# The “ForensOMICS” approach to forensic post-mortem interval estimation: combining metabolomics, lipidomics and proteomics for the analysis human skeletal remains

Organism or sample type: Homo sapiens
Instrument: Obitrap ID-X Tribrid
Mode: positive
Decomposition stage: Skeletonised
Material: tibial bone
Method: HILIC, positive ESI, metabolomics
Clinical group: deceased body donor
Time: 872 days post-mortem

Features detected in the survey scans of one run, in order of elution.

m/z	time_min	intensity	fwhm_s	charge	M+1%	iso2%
152.9468	12.09	4.4e4	134	-	-	-
125.9860	12.10	3.4e5	35	-	-	-
173.4587	12.19	5.1e4	2	-	-	-
282.9045	12.19	4.4e4	42	-	-	-
303.8830	12.25	1.4e5	2	-	-	-
494.8112	12.25	1.1e5	4	-	-	-
471.7951	12.25	8.6e4	2	-	-	-
470.8114	12.25	3.7e4	4	-	-	-
489.8061	12.25	3.6e4	3	-	-	-
173.4610	12.31	4.6e4	5	-	-	-
294.8778	12.43	3.5e4	23	-	-	-
164.9202	12.47	7.9e4	22	-	-	-
287.8603	12.51	5.0e4	19	-	-	-
226.8905	12.52	3.9e4	21	-	-	-
262.8873	12.57	1.3e5	20	-	-	-
297.8968	12.57	5.5e4	23	-	-	-
408.8109	12.57	3.5e4	4	-	-	-
274.8809	12.58	3.4e4	24	-	-	-
141.9583	12.59	6.8e4	5	-	-	-
292.9415	12.59	6.8e4	12	-	-	-
501.8226	12.59	5.3e4	7	-	-	-
367.9711	12.59	4.9e4	7	-	-	-
137.9829	12.59	3.6e4	7	-	-	-
597.9575	12.59	3.5e4	6	-	-	-
363.0153	12.59	3.4e4	5	-	-	-
381.8740	12.61	1.6e5	8	-	-	-
366.9095	12.61	1.2e5	9	-	-	-
386.8293	12.61	7.2e4	12	-	-	-
283.9060	12.61	6.4e4	8	-	-	-
252.9766	12.61	6.2e4	7	-	-	-
496.8673	12.61	5.9e4	6	-	-	-
481.9026	12.61	5.5e4	7	-	-	-
248.0212	12.61	5.5e4	6	-	-	-
482.9644	12.61	5.1e4	5	-	-	-
403.8556	12.61	4.7e4	11	-	-	-
257.9319	12.61	4.0e4	10	-	-	-
398.9002	12.61	3.6e4	7	-	-	-
596.8962	12.61	3.6e4	6	-	-	-
601.8514	12.63	3.8e4	9	-	-	-
142.9382	12.66	1.5e5	21	-	-	-
371.8648	12.66	7.3e4	11	-	-	-
486.8581	12.66	6.1e4	10	-	-	-
269.9255	12.67	4.9e4	14	-	-	-
376.8201	12.67	4.4e4	20	-	-	-
382.8370	12.70	4.2e4	15	-	-	-
491.8134	12.70	3.7e4	11	-	-	-
118.0860	12.73	2.9e5	99	-	-	-
141.9583	12.74	1.8e5	2	-	-	-
124.0867	12.74	1.4e5	2	-	-	-
182.9847	12.74	9.2e4	2	-	-	-
159.9688	12.74	6.0e4	4	-	-	-
494.8109	12.75	1.1e5	8	-	-	-
471.7948	12.75	8.0e4	4	-	-	-
164.9202	12.83	6.2e4	17	-	-	-
287.8603	12.84	4.4e4	14	-	-	-
130.1587	12.86	2.6e5	10	-	-	-
284.2061	12.86	4.9e4	14	-	-	-
548.3924	12.86	3.8e4	2	-	-	-
141.9582	12.91	1.5e5	2	-	-	-
272.9419	12.95	3.8e4	16	-	-	-
146.0295	12.96	3.8e4	12	-	-	-
151.0350	12.97	4.7e5	13	1	13	17
128.0190	12.97	3.5e5	13	1	5	17
130.1587	12.97	2.6e5	25	-	-	-
110.0084	12.97	2.6e5	11	1	10	13
202.9968	12.97	9.0e4	15	-	-	-
645.9660	12.97	6.0e4	6	-	-	-
623.9529	12.97	5.4e4	4	-	-	-
579.9268	12.97	5.0e4	5	-	-	-
169.0455	12.97	4.9e4	11	-	-	-
173.4583	12.97	3.7e4	3	-	-	-
557.9134	12.97	3.5e4	8	-	-	-
123.0401	12.97	3.4e4	13	-	-	-
124.0867	12.98	1.6e5	2	-	-	-
223.9881	12.98	4.0e4	12	-	-	-
129.0198	13.01	4.5e4	12	-	-	-
113.9634	13.01	3.8e4	22	-	-	-
141.9583	13.09	1.7e5	19	-	-	-
494.8111	13.16	1.6e5	2	-	-	-
303.8831	13.16	1.4e5	2	-	-	-
471.7950	13.16	1.2e5	2	-	-	-
489.8056	13.16	5.2e4	5	-	-	-
470.8107	13.16	4.3e4	3	-	-	-
159.9688	13.17	4.9e4	7	-	-	-
372.2589	13.32	6.1e4	2	-	-	-
130.1587	13.33	2.2e5	5	-	-	-
594.4438	13.39	3.7e4	6	-	-	-
130.1587	13.40	2.6e5	13	-	-	-
491.3732	13.40	3.7e4	7	-	-	-
294.8776	13.41	3.6e4	23	-	-	-
226.8904	13.42	4.6e4	25	-	-	-
494.8109	13.47	8.6e4	6	-	-	-
127.0580	13.50	1.0e5	131	-	-	-
303.8830	13.50	8.6e4	4	-	-	-
124.0866	13.55	1.2e5	3	-	-	-
733.5164	13.55	4.6e4	9	-	-	-
288.9210	13.57	6.7e4	24	-	-	-
350.8920	13.66	1.5e5	46	-	-	-
356.8484	13.66	5.3e4	10	-	-	-
329.8872	13.66	4.4e4	13	-	-	-
124.0866	13.70	1.9e5	4	-	-	-
129.9788	13.73	9.0e4	19	-	-	-
480.8495	13.73	7.5e4	24	-	-	-
112.9781	13.73	7.5e4	16	-	-	-
448.8336	13.73	6.4e4	15	-	-	-
386.8636	13.73	5.5e4	29	-	-	-
163.0022	13.73	3.5e4	21	-	-	-
282.9043	13.74	3.9e5	29	1	8	-
474.8325	13.74	2.2e5	13	-	-	-
362.8855	13.74	2.2e5	13	-	-	-
385.9018	13.74	1.3e5	15	-	-	-
129.9809	13.74	8.3e4	9	-	-	-
604.7899	13.74	8.2e4	10	-	-	-
144.9917	13.74	6.3e4	16	-	-	-
185.0229	13.74	6.3e4	13	-	-	-
516.8203	13.74	5.7e4	15	-	-	-
672.7770	13.74	4.7e4	11	-	-	-
734.7476	13.74	4.6e4	9	-	-	-
578.7905	13.74	3.9e4	12	-	-	-
318.8755	13.74	3.8e4	10	-	-	-
548.7762	13.74	3.8e4	8	-	-	-
492.8432	13.74	3.6e4	10	-	-	-
177.9477	13.74	3.4e4	12	-	-	-
477.3090	13.74	3.3e4	5	-	-	-
130.1587	13.75	2.6e5	16	-	-	-
344.8750	13.75	2.6e5	11	-	-	-
412.8626	13.75	1.9e5	23	-	-	-
152.9468	13.75	1.3e5	43	-	-	-
273.9540	13.75	1.2e5	14	-	-	-
218.9742	13.75	1.2e5	42	-	-	-
542.8194	13.75	1.2e5	15	-	-	-
307.9053	13.75	7.0e4	24	-	-	-
195.9583	13.75	6.3e4	48	-	-	-
769.5440	13.75	5.3e4	3	-	-	-
325.9158	13.75	4.9e4	13	-	-	-
430.8726	13.75	4.8e4	6	-	-	-
239.9660	13.75	4.6e4	25	-	-	-
380.8965	13.75	4.2e4	9	-	-	-
646.7777	13.75	3.7e4	9	-	-	-
610.7469	13.75	3.7e4	13	-	-	-
173.4585	13.75	3.6e4	5	-	-	-
529.7893	13.75	3.5e4	17	-	-	-
610.8068	13.75	3.5e4	20	-	-	-
521.8148	13.75	3.5e4	4	-	-	-
162.0071	13.76	7.9e4	24	-	-	-
250.9381	13.78	8.4e4	22	-	-	-
293.8975	13.80	8.3e4	32	-	-	-
461.8025	13.80	6.4e4	17	-	-	-
275.8869	13.80	5.9e4	15	-	-	-
316.9134	13.80	5.6e4	32	-	-	-
405.8452	13.80	3.7e4	20	-	-	-
102.9700	13.81	1.3e5	24	-	-	-
300.9148	13.82	6.1e4	29	-	-	-
391.8584	13.82	4.1e4	15	-	-	-
336.8860	13.82	3.5e4	15	-	-	-
124.0866	13.83	1.7e5	3	1	8	-
306.8713	13.83	3.8e4	27	-	-	-
608.3835	13.85	7.2e4	4	-	-	-
284.2060	13.85	4.9e4	4	-	-	-
416.2851	13.85	4.2e4	3	-	-	-
712.0048	13.85	3.6e4	4	-	-	-
141.9583	13.89	3.3e5	2	-	-	-
182.9847	13.89	1.4e5	2	-	-	-
159.9688	13.89	8.3e4	2	-	-	-
113.9634	13.89	7.3e4	4	-	-	-
165.9825	13.89	6.9e4	2	-	-	-
223.9879	13.89	4.3e4	3	-	-	-
179.0921	13.89	4.3e4	5	-	-	-
113.9634	13.94	5.0e4	3	-	-	-
303.8831	14.00	4.9e4	5	-	-	-
770.0463	14.05	4.4e4	9	-	-	-
791.5583	14.05	3.5e4	7	-	-	-
124.0866	14.07	2.1e5	3	-	-	-
454.8505	14.07	3.6e4	23	-	-	-
494.8110	14.08	3.8e4	4	-	-	-
328.2323	14.09	6.5e4	9	-	-	-
159.9688	14.10	5.8e4	7	-	-	-
124.0867	14.14	1.5e5	5	-	-	-
118.0860	14.18	1.9e5	25	-	-	-
141.9583	14.22	3.5e5	3	-	-	-
182.9847	14.22	1.5e5	3	-	-	-
113.9634	14.22	1.0e5	3	-	-	-
159.9688	14.22	7.6e4	6	-	-	-
165.9825	14.22	6.9e4	3	-	-	-
139.9876	14.22	4.9e4	5	-	-	-
179.0921	14.22	4.5e4	3	-	-	-
200.9720	14.22	3.7e4	4	-	-	-
223.9879	14.22	3.4e4	4	-	-	-
504.3371	14.34	4.0e4	7	-	-	-
179.0348	14.34	3.6e4	8	-	-	-
305.1564	14.34	3.6e4	8	-	-	-
372.2590	14.36	6.9e4	7	-	-	-
689.4898	14.40	5.7e4	3	-	-	-
557.9133	14.40	3.7e4	4	-	-	-
665.4179	14.40	3.7e4	2	-	-	-
303.8830	14.41	5.1e4	4	-	-	-
141.9583	14.45	2.4e5	9	-	-	-
159.9688	14.45	9.1e4	9	-	-	-
712.0046	14.47	4.1e4	3	-	-	-
114.0659	14.60	8.1e4	176	-	-	-
124.0867	14.61	2.5e5	2	-	-	-
165.9826	14.62	4.1e4	6	-	-	-
118.0860	14.63	1.8e5	5	-	-	-
494.8111	14.63	4.4e4	5	-	-	-
141.9583	14.66	3.3e5	3	-	-	-
182.9848	14.66	1.5e5	3	-	-	-
159.9689	14.66	1.2e5	3	-	-	-
130.1587	14.71	2.7e5	16	-	-	-
637.9683	14.71	9.7e4	11	-	-	-
372.2590	14.71	9.3e4	6	-	-	-
527.4014	14.71	7.3e4	11	2	62	-
645.4641	14.71	6.9e4	11	-	-	-
747.5320	14.71	6.6e4	17	1	53	-
726.0204	14.71	6.3e4	11	-	-	-
652.4096	14.71	5.4e4	11	1	43	-
733.5161	14.71	5.1e4	2	2	65	-
460.3111	14.71	5.1e4	10	-	-	-
791.5572	14.71	4.5e4	6	-	-	-
660.4828	14.71	4.3e4	6	-	-	-
274.2734	14.71	4.2e4	5	-	-	-
740.4617	14.71	4.1e4	5	-	-	-
504.3370	14.71	4.0e4	13	-	-	-
477.3090	14.71	3.9e4	11	-	-	-
521.3348	14.74	3.4e4	17	-	-	-
130.1587	14.75	2.3e5	4	-	-	-
284.2061	14.75	1.0e5	6	-	-	-
328.2322	14.75	8.4e4	7	-	-	-
240.1799	14.75	8.0e4	11	-	-	-
416.2850	14.75	6.6e4	6	-	-	-
748.0331	14.75	5.6e4	6	-	-	-
696.4357	14.75	4.0e4	11	-	-	-
689.9917	14.75	3.6e4	9	-	-	-
601.9399	14.75	3.4e4	12	-	-	-
549.9163	14.76	4.6e4	10	-	-	-
124.0867	14.80	2.7e5	2	-	-	-
608.3837	14.85	6.0e4	12	-	-	-
659.9815	14.86	6.4e4	11	-	-	-
113.9634	14.94	7.2e4	7	-	-	-
124.0866	14.95	4.7e5	3	-	-	-
